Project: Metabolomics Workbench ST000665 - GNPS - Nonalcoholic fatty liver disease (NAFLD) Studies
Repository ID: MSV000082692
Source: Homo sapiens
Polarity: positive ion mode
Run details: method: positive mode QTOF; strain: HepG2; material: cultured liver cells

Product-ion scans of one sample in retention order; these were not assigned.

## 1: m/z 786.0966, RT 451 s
Product m/z           I
=======================
   124.9996           2
   184.0734          99
   185.0767           2
   605.5482           5
   643.5657           9
   644.5670         100
   645.5718          35

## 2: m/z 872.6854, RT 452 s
Product m/z           I
=======================
   184.0727          12
   687.6232           3
   731.5956           4
   814.6281         100
   872.6760          23

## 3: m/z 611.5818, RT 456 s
Product m/z           I
=======================
   135.1169           4
   265.2524           4
   311.2567          80
   312.2605          77
   313.2743           7
   314.2769           7
   337.2738           4
   338.2765           5
   339.2877          80
   340.2913          87
   575.5017           7
   576.5021         100
   578.0785           4
   594.5145          17

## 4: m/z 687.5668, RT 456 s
Product m/z           I
=======================
   295.2341           4
   311.2320           3
   312.2383           6
   313.2401           5
   339.2898          13
   340.2932          36
   341.2967          32
   342.2979          16
   386.2737           4
   387.2804           7
   388.2877           4
   652.5310          18
   670.5392          31
   687.5648         100

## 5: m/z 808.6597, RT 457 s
Product m/z           I
=======================
   184.0740          60
   262.2538          23
   264.2697           5
   603.5370           5
   610.5926          16
   612.6065           7
   625.5167          15
   628.6044          49
   643.5656          14
   646.6164           5
   667.5677         100
   749.5010          10
   790.6569          99
   808.6665          37

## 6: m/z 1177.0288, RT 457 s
Product m/z           I
=======================
   311.2588          29
   313.2742          24
   337.2733           3
   339.2899          34
   549.4882          29
   567.4978           6
   575.5034          53
   584.5248          40
   593.5137          17
   610.5394         100
  1177.0299          13

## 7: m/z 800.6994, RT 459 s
Product m/z           I
=======================
   124.9990           3
   184.0730         100
   185.0759          19
   658.5804           3
   659.5850          24
   782.6586           6
   798.1012           4

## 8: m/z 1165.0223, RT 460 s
Product m/z           I
=======================
   299.2560           8
   311.2572          18
   313.2725          17
   339.2888          37
   537.4851          21
   549.4865           6
   563.5010           9
   572.5225          20
   575.5009          48
   584.5215           9
   593.5125          11
   598.5362          16
   610.5381         100
  1165.0261          16

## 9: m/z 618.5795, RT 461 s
Product m/z           I
=======================
   236.2369          14
   254.2480           3
   262.2527          33
   264.2661           6
   280.2647           4
   287.2357           5
   288.2389           2
   313.2739           2
   314.2780           2
   582.5628          10
   600.5029           4
   600.5676         100
   618.5805          18

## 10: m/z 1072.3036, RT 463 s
Product m/z           I
=======================
   221.0825           1
   266.9980           2
   281.0486           4
   341.0170           5
   355.0677          18
   371.0992          18
   415.0283           1
   429.0849          11
   445.1155          14
   503.1073           6
   519.1361           2
   577.1280           1
  1037.2717          12
  1072.3051         100

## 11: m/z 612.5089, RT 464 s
Product m/z           I
=======================
   311.2573          11
   312.2612          21
   313.2688          26
   314.2764          23
   315.2786          14
   337.2716           5
   338.2760           9
   339.2866          24
   340.2924          38
   341.2953          28
   575.5027           3
   576.5034           5
   577.5090         100
   595.5196           8

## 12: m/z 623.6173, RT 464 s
Product m/z           I
=======================
    59.0623          25
   258.2276           3
   275.2379           3
   276.2395           4
   299.2572           5
   300.2606           5
   313.2729          26
   314.2759          27
   349.2722           4
   350.2752           6
   565.5670           9
   588.5047          23
   606.5166           9
   623.6159         100

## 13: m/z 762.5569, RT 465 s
Product m/z           I
=======================
   100.1117           4
   184.0726         100
   185.0752           6
   186.0770           2
   607.3891           3
   619.5670           5
   620.5668           8
   621.5699          57
   663.4540           5
   760.1486           3

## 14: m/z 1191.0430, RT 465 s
Product m/z           I
=======================
   299.2585           8
   311.2584          14
   313.2737          24
   325.2732           5
   337.2737           7
   339.2889          36
   563.5024          37
   575.5027          47
   581.5123           9
   593.5114          10
   598.5401          62
   610.5403         100
   636.5562           6
  1191.0466          22

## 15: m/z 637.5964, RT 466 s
Product m/z           I
=======================
   245.2268           3
   263.2370           5
   264.2410           4
   311.2588           9
   312.2618           9
   337.2736          49
   338.2771          54
   339.2892          69
   340.2924          77
   365.3056           7
   366.3092           9
   601.5180           4
   602.5190         100
   620.5308          29

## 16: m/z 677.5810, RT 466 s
Product m/z           I
=======================
    59.0629          39
   184.0727           2
   579.5345           1
   641.5040           1
   641.5300           1
   659.6393           1
   660.5482           2
   677.5766         100

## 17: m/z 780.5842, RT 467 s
Product m/z           I
=======================
   184.0723           3
   271.2406           1
   335.2603           1
   361.2750           2
   363.2903          17
   389.3052           3
   418.3081          10
   420.3270           1
   446.3410           1
   597.4837           1
   639.5237           1
   639.5704           8
   721.4744           2
   780.5844         100

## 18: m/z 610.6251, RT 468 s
Product m/z           I
=======================
   245.2267           3
   263.2372           4
   265.2531           2
   311.2589          51
   313.2742          75
   337.2741          22
   339.2894          95
   341.3062           4
   565.5659           4
   575.5012         100
   593.5125           9

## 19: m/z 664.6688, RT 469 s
Product m/z           I
=======================
   281.2973           6
   282.2798          10
   299.3063           7
   309.3275           7
   310.3104          10
   327.3374           8
   496.2697           6
   552.3309           7
   565.5663         100
   608.3929           8
   629.5416          12
   646.6130          13
   647.5506          12
   664.6667          48

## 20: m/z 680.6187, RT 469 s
Product m/z           I
=======================
   100.1134           6
   439.2030           5
   495.2649          22
   551.3283          27
   607.3897          35
   663.4528         100
   680.6138          14

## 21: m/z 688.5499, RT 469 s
Product m/z           I
=======================
   149.0237          27
   265.2525           6
   313.2750          14
   314.2766          17
   315.2831          11
   339.2885          11
   340.2931          17
   341.2931          11
   365.3004           8
   393.3712           9
   414.3047           6
   415.3131           6
   653.5404          16
   671.5334         100

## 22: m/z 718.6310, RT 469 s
Product m/z           I
=======================
    83.0872           2
   100.1131          37
   184.0736          10
   320.2026           2
   327.2852           7
   392.2899           2
   524.5656           2
   577.5134          33
   577.5698           2
   603.5275          10
   658.4503           1
   658.4905           2
   716.3667           1
   718.6314         100

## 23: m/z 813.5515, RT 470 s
Product m/z           I
=======================
    86.0981           3
   125.0007           8
   184.0739         100
   184.9637           7
   185.0736           2
   185.1692           2
   195.0363           4
   795.6710          21
   811.0759          12

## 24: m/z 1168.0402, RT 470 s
Product m/z           I
=======================
   313.2762          10
   314.2752           4
   327.2917           4
   551.4989           7
   552.5086           8
   563.4996           8
   564.5070           7
   570.5139           4
   581.5090           2
   586.5374           7
   587.5460         100
   598.5367          12
   599.5436          12
  1168.0447          29

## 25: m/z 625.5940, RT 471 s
Product m/z           I
=======================
   311.2595           5
   312.2623           4
   325.2749          47
   326.2786          50
   327.2909           5
   328.2942           5
   338.2779           3
   339.2906          51
   340.2942          60
   353.3064           4
   354.3091           5
   589.5177           3
   590.5201         100
   608.5337          15

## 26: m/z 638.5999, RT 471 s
Product m/z           I
=======================
   312.2620           3
   313.2728          10
   314.2784          10
   315.2810           6
   337.2737          10
   338.2778          18
   339.2878          36
   340.2935          47
   341.2967          32
   364.2923           7
   365.2987          10
   367.3113           4
   603.5253         100
   621.5352          28

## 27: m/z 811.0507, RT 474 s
Product m/z           I
=======================
   184.0730           3
   252.2709           3
   264.2692          31
   282.2787           3
   600.6068           2
   612.6037          16
   614.6232           3
   627.5818           3
   630.6157          49
   648.6233           7
   669.5780           6
   751.5800           8
   792.6696         100
   793.6719           2

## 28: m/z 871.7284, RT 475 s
Product m/z           I
=======================
   184.0736          18
   813.6129           4
   813.6815         100
   871.7308          17

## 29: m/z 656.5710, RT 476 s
Product m/z           I
=======================
    88.0774         100
   309.0450          31
   313.2736          34
   339.2870          39
   340.3607          13
   394.3720           9
   577.5170          22
   591.3721          29
   609.3799           8
   620.5954          68
   621.4107           8
   621.5292           8
   638.6099          82
   639.4276           8

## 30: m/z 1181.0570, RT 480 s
Product m/z           I
=======================
   313.2748          43
   339.2904          26
   341.3051           3
   551.5037          41
   569.5123           7
   577.5191          58
   586.5399          36
   595.5291          15
   612.5552         100
  1181.0602          21

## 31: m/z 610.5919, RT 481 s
Product m/z           I
=======================
   135.1191           3
   237.2258           3
   270.2443           3
   309.2459           4
   311.2601          49
   313.2758          19
   337.2711          10
   339.2886          69
   341.3028          16
   575.5026         100
   577.5165           3
   592.5965           4
   593.5102           8

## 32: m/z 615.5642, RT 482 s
Product m/z           I
=======================
   313.2724          12
   314.2765          26
   315.2792          28
   316.2822          13
   339.2878           8
   340.2918          22
   341.2952          28
   342.2982          17
   578.5209           7
   579.5213           6
   580.5259         100
   598.5374           9
   615.5604          29

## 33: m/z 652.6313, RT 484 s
Product m/z           I
=======================
   314.2756          18
   315.2795          13
   327.2905          21
   328.2916          31
   329.2943          18
   339.2885          14
   340.2939          20
   341.2978          17
   378.3092          13
   379.3109          12
   381.2991          21
   617.5398         100
   634.6170          32
   635.5468          42

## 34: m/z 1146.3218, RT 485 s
Product m/z           I
=======================
   221.0833           1
   281.0512           3
   341.0189           4
   355.0682          16
   371.0989          15
   429.0884          13
   445.1185          10
   503.1078           4
   519.1419           2
   577.1234           1
   835.6574           1
  1111.2778          10
  1111.3400           2
  1146.3208         100

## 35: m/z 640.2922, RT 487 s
Product m/z           I
=======================
   265.2523           3
   266.2555           3
   339.2891          66
   340.2924         100
   341.2956          60
   603.5333           4
   604.5357          31
   605.5377          96
   622.5454           3
   623.5505          14

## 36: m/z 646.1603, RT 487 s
Product m/z           I
=======================
   250.2539           4
   262.2525          47
   264.2685           5
   280.2628           6
   341.3025           2
   342.3097           2
   598.5867           3
   610.5915          10
   628.5995         100

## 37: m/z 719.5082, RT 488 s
Product m/z           I
=======================
   184.0750           4
   262.2512           3
   321.2090          35
   339.2194           4
   347.2264           1
   377.2351           4
   395.2394           1
   577.5206           2
   578.5172           8
   584.5698           2
   602.5817          10
   620.5925           3
   659.4869          45
   719.5110         100

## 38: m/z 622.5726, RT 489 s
Product m/z           I
=======================
   236.2388           3
   237.2410           3
   262.2527          12
   263.2570          19
   264.2586           7
   265.2538           5
   266.2566           4
   281.2650           3
   339.2892          48
   340.2925          71
   530.5015           5
   586.5825           9
   604.5413         100
   604.5891          74

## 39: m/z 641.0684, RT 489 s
Product m/z           I
=======================
   266.2564           2
   314.2784           2
   339.2900          33
   340.2940          65
   341.2969          47
   342.3001           5
   603.5365           2
   604.5346           6
   605.5404         100
   606.5439          18
   623.5475          10

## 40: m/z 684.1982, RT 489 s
Product m/z           I
=======================
   147.0656           1
   207.0308           2
   221.0849           5
   267.0010           2
   281.0515           4
   295.1054           1
   341.0183          18
   355.0719          13
   359.0227           2
   400.9839           3
   429.0872          29
   474.9918           1
   489.0489           1
   684.2016         100

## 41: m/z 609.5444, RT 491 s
Product m/z           I
=======================
   265.2520           2
   271.2589           2
   278.2845           8
   279.2862           7
   313.2735           4
   327.2889          59
   339.2892          44
   573.5740           6
   591.5291         100
   591.5863          39
   592.5669           2
   609.5416          43

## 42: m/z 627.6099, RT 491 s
Product m/z           I
=======================
   313.2735           4
   314.2775           4
   327.2892          49
   328.2928          52
   339.2891          45
   340.2928          52
   353.3056           3
   354.3082           4
   591.5305           3
   592.5336         100
   610.5469          11

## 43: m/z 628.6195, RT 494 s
Product m/z           I
=======================
   262.2525           4
   313.2730           4
   314.2768           6
   315.2794           3
   327.2891          15
   328.2930          26
   329.2966          17
   339.2899          12
   340.2937          24
   341.2968          18
   354.3086           5
   355.3120           4
   593.5403         100
   611.5518           8

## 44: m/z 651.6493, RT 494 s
Product m/z           I
=======================
    59.0634          26
   275.2384           4
   276.2411           4
   310.3096           3
   327.2899          10
   328.2932          10
   341.3049          22
   342.3086          24
   349.2729           4
   350.2773           5
   593.5944          14
   616.5350          21
   634.5471          10
   651.6459         100

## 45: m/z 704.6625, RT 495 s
Product m/z           I
=======================
    59.0628          15
   124.9995           5
   184.0741          83
   185.0750           9
   328.2880           6
   339.2934           9
   340.2954           7
   563.5038          12
   628.6048           6
   631.5283           8
   669.5673           8
   686.5842          12
   687.5762          44
   704.6658         100

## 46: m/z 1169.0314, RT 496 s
Product m/z           I
=======================
   313.2740           4
   339.2888          28
   341.3044           5
   419.3511          10
   475.4147          24
   531.4750           5
   548.5031          40
   603.5316          50
   621.5432           8
   627.5339           2
   638.5688         100
   843.6679           3
  1151.8157           4
  1169.0392          13

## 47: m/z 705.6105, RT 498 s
Product m/z           I
=======================
    59.0630          19
   184.0732          11
   340.2928           1
   341.2917           1
   342.3057           1
   405.3266           1
   564.5140           1
   669.5415           1
   670.5701           1
   688.5612           1
   688.5746           1
   688.5889           3
   703.3906           1
   705.6049         100

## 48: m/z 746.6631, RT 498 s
Product m/z           I
=======================
    83.0871           2
   100.1134          36
   184.0738          30
   327.2904           1
   347.2221           1
   420.3241           2
   552.6069          27
   605.5485          58
   628.6125           1
   629.6060           4
   631.5634           1
   647.6094           2
   686.5106           3
   746.6611         100

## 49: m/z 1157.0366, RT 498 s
Product m/z           I
=======================
   313.2765           3
   327.2892          13
   339.2904          11
   341.3077           4
   353.3043           4
   419.3508          21
   475.4124          51
   531.4716          12
   548.5021          76
   591.5327          59
   593.5935           4
   609.5447          11
   626.5702         100
  1157.0405          21

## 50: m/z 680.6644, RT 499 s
Product m/z           I
=======================
    59.0633           4
   309.3282          12
   310.3108          21
   327.3371          13
   495.2622           7
   551.3254           7
   575.5810           3
   593.5945         100
   607.3926          10
   617.6031          12
   635.6150           5
   645.5854           3
   662.6482           4
   663.4506          30

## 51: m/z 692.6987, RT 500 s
Product m/z           I
=======================
    59.0631           6
   309.3271          11
   310.3104          18
   327.3367          14
   339.2884          10
   340.2936          15
   341.2962           8
   391.3220           5
   392.3232          10
   393.3284           9
   577.5193           5
   593.5961         100
   657.5715          29
   675.5800          29

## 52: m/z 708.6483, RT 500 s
Product m/z           I
=======================
    88.0782           1
   100.1134          30
   236.2384           3
   250.2542           2
   321.2066           1
   561.5791           2
   590.5892           4
   591.5900          20
   593.5645           1
   608.5886           1
   608.6040           2
   609.6024           7
   648.4980           3
   708.6453         100

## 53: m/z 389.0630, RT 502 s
Product m/z           I
=======================
   116.9685          29
   134.9782           4
   195.0361         100
   371.0548          20
   389.0622           6

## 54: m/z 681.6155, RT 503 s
Product m/z           I
=======================
    59.0631          16
   339.2888           6
   353.3080           5
   496.2762           3
   552.3328           5
   594.6006          10
   608.3913           8
   617.5499           5
   645.6407           5
   646.5768          14
   663.6456          27
   664.4520          23
   664.5749           6
   681.6203         100

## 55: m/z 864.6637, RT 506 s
Product m/z           I
=======================
   184.0738           9
   217.0174           8
   437.3946           7
   669.5449          12
   670.5416          65
   670.6047          11
   681.5719           6
   681.6309          22
   723.6252         100
   782.5653           3
   805.6223          54
   846.7090           5

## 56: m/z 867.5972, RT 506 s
Product m/z           I
=======================
   116.9679           5
   184.0733          38
   185.0755           5
   195.0361         100
   627.5318           4
   723.6080           2
   726.6417          12
   768.5249           3
   805.6429           2
   808.5793           4
   808.6108           3
   809.5594           2
   809.6207           2
   809.6664           8

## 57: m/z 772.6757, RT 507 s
Product m/z           I
=======================
   100.1137          21
   184.0747          63
   313.2787           5
   339.2875           3
   629.5580           6
   630.5707           5
   631.5613         100
   631.6111           2
   668.5231           3
   696.5604           5
   699.5397           2
   712.5389           6
   770.1209           6
   772.6733          77

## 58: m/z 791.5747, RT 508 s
Product m/z           I
=======================
   116.9695           5
   184.0739          36
   185.0765           9
   186.0807           3
   195.0365         100
   492.3609           2
   493.4046           2
   578.5295           3
   605.5347           2
   606.5499           5
   650.5205           7
   650.6127          10
   732.5367           3
   733.5604           7

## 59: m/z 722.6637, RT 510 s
Product m/z           I
=======================
    55.0575           1
    83.0873           2
   100.1135          49
   264.2682           4
   265.2728           2
   321.2104           4
   322.2116           2
   587.5976           2
   604.5965           3
   605.6049          21
   622.6143           1
   623.6125           6
   662.5092          11
   722.6648         100

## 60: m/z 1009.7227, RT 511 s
Product m/z           I
=======================
   184.0736          14
   654.6107           2
   815.6973         100
  1009.7210          26

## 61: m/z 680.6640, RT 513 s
Product m/z           I
=======================
    59.0636          19
   342.3064           9
   343.3124           6
   378.3065           7
   381.2995          46
   409.3313          18
   575.4996          15
   603.5360          12
   604.6006           6
   645.5669          23
   662.6384           8
   663.4476          10
   663.5778          18
   680.6585         100

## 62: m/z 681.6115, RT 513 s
Product m/z           I
=======================
    59.0638          43
   381.2990          16
   382.3032          14
   409.3312           4
   410.3344           8
   576.5009           7
   590.5193           3
   604.5368           7
   605.6083           3
   646.5742           6
   663.6425           4
   664.4541           8
   664.5713           6
   681.6077         100

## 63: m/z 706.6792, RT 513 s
Product m/z           I
=======================
    59.0638          19
   184.0743           6
   264.2686           1
   339.2890           1
   340.2949           2
   341.2954           1
   406.3402           2
   407.3427           1
   607.6057           1
   630.6132           6
   648.6246           2
   671.5844           5
   689.5933           8
   706.6763         100

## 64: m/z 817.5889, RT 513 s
Product m/z           I
=======================
   125.0003           4
   184.0742         100
   185.0772          16
   186.0784           5
   195.0370          32
   655.6661           2
   676.6255           9
   799.6887           5
   815.0721           6

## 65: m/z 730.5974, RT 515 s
Product m/z           I
=======================
   161.1337           3
   184.0743          31
   243.2122           3
   311.2626           3
   339.2918           3
   367.3350          12
   385.3473         100
   431.3448           3
   589.5174          10
   589.5957          10
   645.5444           5
   695.5956           5
   713.5977          15
   730.6077          95

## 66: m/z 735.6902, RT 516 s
Product m/z           I
=======================
   184.0740          74
   185.0765          11
   262.2517          11
   264.2700          16
   278.2850           7
   600.6099           6
   612.6135          11
   618.6152          29
   630.6166         100
   636.6248          24
   648.6253          39
   675.5242          14
   700.6057           5
   735.6846          12

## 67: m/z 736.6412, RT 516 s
Product m/z           I
=======================
    88.0772          12
   100.1136          12
   184.0732           4
   601.6072           1
   613.6116           2
   619.6223           4
   630.6195           2
   631.6232          14
   637.6249           3
   649.6258           2
   649.6434           2
   676.4825           2
   701.5801           2
   736.6513         100

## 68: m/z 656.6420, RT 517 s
Product m/z           I
=======================
   327.2882           5
   328.2926           7
   329.2945           5
   339.2884          10
   340.2928          21
   341.2957          12
   355.3197          10
   356.3230          22
   357.3252          15
   368.3242           8
   369.3284           5
   620.5681           3
   621.5703         100
   639.5806           8

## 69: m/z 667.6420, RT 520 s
Product m/z           I
=======================
   264.2698           4
   265.2724           4
   339.2902          19
   340.2939          19
   341.3061          11
   342.3094          12
   365.3058           7
   366.3092           8
   367.3215          15
   368.3247          19
   631.6186           7
   632.5672         100
   649.6309          19
   650.5793           8

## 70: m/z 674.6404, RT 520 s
Product m/z           I
=======================
   262.2522          17
   264.2688           6
   280.2625           3
   290.2835          13
   292.2997           5
   638.6238          10
   656.6315         100
   674.6332          87

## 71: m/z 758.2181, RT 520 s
Product m/z           I
=======================
   147.0645           2
   184.0741          12
   207.0333           2
   221.0848           5
   266.9973           2
   281.0518          16
   326.9693           2
   341.0197           7
   355.0689           6
   359.0310           2
   415.0339           6
   429.0894          10
   503.1067          13
   758.2195         100

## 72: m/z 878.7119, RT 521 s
Product m/z           I
=======================
   184.0737          11
   217.0221           4
   451.4140           8
   578.5209           3
   579.5267           3
   605.5445           3
   684.6264          71
   711.6290          10
   737.6402         100

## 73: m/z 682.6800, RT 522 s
Product m/z           I
=======================
    59.0628          16
   339.2883           6
   340.2922          10
   341.2963           6
   354.3088           4
   368.3225           4
   381.3352           4
   382.3383           9
   383.3389           9
   619.6216          16
   637.6267           5
   647.5851          67
   665.5883          17
   682.6741         100

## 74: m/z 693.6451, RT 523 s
Product m/z           I
=======================
   313.2737           7
   314.2767           4
   339.2892          17
   340.2934          15
   341.3040           5
   342.3094           5
   367.3201           5
   368.3247           5
   393.3356          12
   394.3398          15
   420.3559           7
   658.5829         100
   675.6466          11
   676.5940          25

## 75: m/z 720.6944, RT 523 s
Product m/z           I
=======================
    59.0627          11
   184.0731           6
   339.2913           5
   340.2921           7
   341.2956           4
   420.3545           7
   421.3580           6
   423.3617           4
   579.5257           4
   605.5473           4
   621.6262          49
   685.6002          18
   703.6152          19
   720.6936         100

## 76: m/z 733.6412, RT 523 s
Product m/z           I
=======================
    59.0629          21
   184.0726          97
   185.0749          18
   429.2962           3
   457.3316           5
   575.5028           3
   592.5394          12
   597.4832           5
   698.5910          15
   716.6187           6
   733.6367         100

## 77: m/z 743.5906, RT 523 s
Product m/z           I
=======================
   271.2470          13
   364.2912          10
   419.3503          18
   420.3557          19
   421.3649          26
   422.3702          16
   602.5233          63
   628.5421          15
   658.6063          31
   661.5696          18
   681.5482          17
   708.5999          45
   726.6094         100
   743.5856          62

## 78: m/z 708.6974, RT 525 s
Product m/z           I
=======================
    59.0629          11
   184.0751           1
   310.3087           1
   327.3371           1
   338.3417           2
   355.3727           1
   386.3522           1
   621.6268          17
   645.6338           8
   650.6423           3
   663.6421           2
   673.5922           1
   691.5979           1
   708.6914         100

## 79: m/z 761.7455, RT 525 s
Product m/z           I
=======================
   184.0737         100
   185.0762          17
   250.2516           2
   264.2680          12
   278.2831           7
   313.2740           5
   314.2763           3
   449.3581           3
   620.5963           5
   626.6217          10
   644.6322         100
   662.6409          29
   759.1412           2
   761.7481          12

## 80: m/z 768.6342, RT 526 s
Product m/z           I
=======================
   339.2896           4
   341.3042           7
   467.3730           2
   495.4009           5
   551.4980           2
   627.5315         100
   669.6556           4
   686.5781           5
   733.6145           4
   751.6212           7

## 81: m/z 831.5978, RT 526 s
Product m/z           I
=======================
   116.9684           5
   184.0738         100
   185.0762          10
   186.0779           3
   195.0363          89
   196.0395          11
   619.6222           3
   690.6415           7
   813.7090           4
   829.0539           4

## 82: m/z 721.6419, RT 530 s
Product m/z           I
=======================
    59.0628          17
   184.0743           8
   421.3394           5
   422.3338           4
   580.5299           7
   602.5131           3
   606.5505          10
   622.6319          16
   658.6390           4
   663.6301           3
   676.6641           6
   686.6021          10
   704.6304           7
   721.6480         100

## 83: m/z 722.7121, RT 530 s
Product m/z           I
=======================
    59.0626          83
   100.1128          16
   422.3347          11
   603.5389          10
   607.5679          17
   623.6287          24
   646.6430           9
   659.6499          16
   664.6542          11
   677.6630          12
   687.6054          30
   704.6823          13
   705.4930         100
   705.6112          20

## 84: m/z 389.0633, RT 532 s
Product m/z           I
=======================
   116.9681          29
   134.9783           5
   152.9881           2
   195.0361         100
   371.0544          18
   389.0638           6

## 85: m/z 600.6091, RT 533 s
Product m/z           I
=======================
   177.1075           1
   250.2539          35
   264.2647           3
   285.2406           5
   313.2758          24
   327.2949           6
   338.3427           1
   341.3026           2
   368.3896           2
   370.3534           2
   438.5301           1
   565.5355          56
   583.5638          28
   600.6041         100

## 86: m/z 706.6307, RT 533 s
Product m/z           I
=======================
   184.0729           9
   327.2882           7
   339.2893          16
   341.3054           7
   355.3195           6
   405.3347           7
   407.3518          14
   409.3643           6
   419.3535           8
   421.3663           8
   671.5967         100
   688.6495           8
   689.6071          30
   706.6293          91

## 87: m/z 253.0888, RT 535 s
Product m/z           I
=======================
    59.0627          42
    88.9385           2
   114.9541           3
   116.9681          76
   134.9781           7
   152.9904           3
   195.0358         100
   253.0893          11

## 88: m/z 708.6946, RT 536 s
Product m/z           I
=======================
    59.0632          35
   264.2678           3
   381.2990           2
   409.3310          28
   437.3616           5
   575.5013           4
   603.5336          12
   609.6371           2
   632.6295          12
   650.6417           2
   673.5968           2
   691.5923           3
   706.4221           2
   708.6911         100

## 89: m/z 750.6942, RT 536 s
Product m/z           I
=======================
   100.1126           9
   264.2678          18
   265.2706          10
   282.2801           3
   615.6221           9
   632.6295          19
   633.6352         100
   650.6440           5
   651.6458          29

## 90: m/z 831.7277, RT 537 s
Product m/z           I
=======================
   184.0737          26
   689.6390           5
   690.6458          84
   831.7182         100

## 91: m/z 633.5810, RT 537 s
Product m/z           I
=======================
   252.2681          12
   253.2715           8
   264.2685         100
   265.2719          77
   282.2785          17
   283.2815          14
   368.3885           3
   369.3907           4
   603.6229          12
   615.6247          41
   631.6096           4
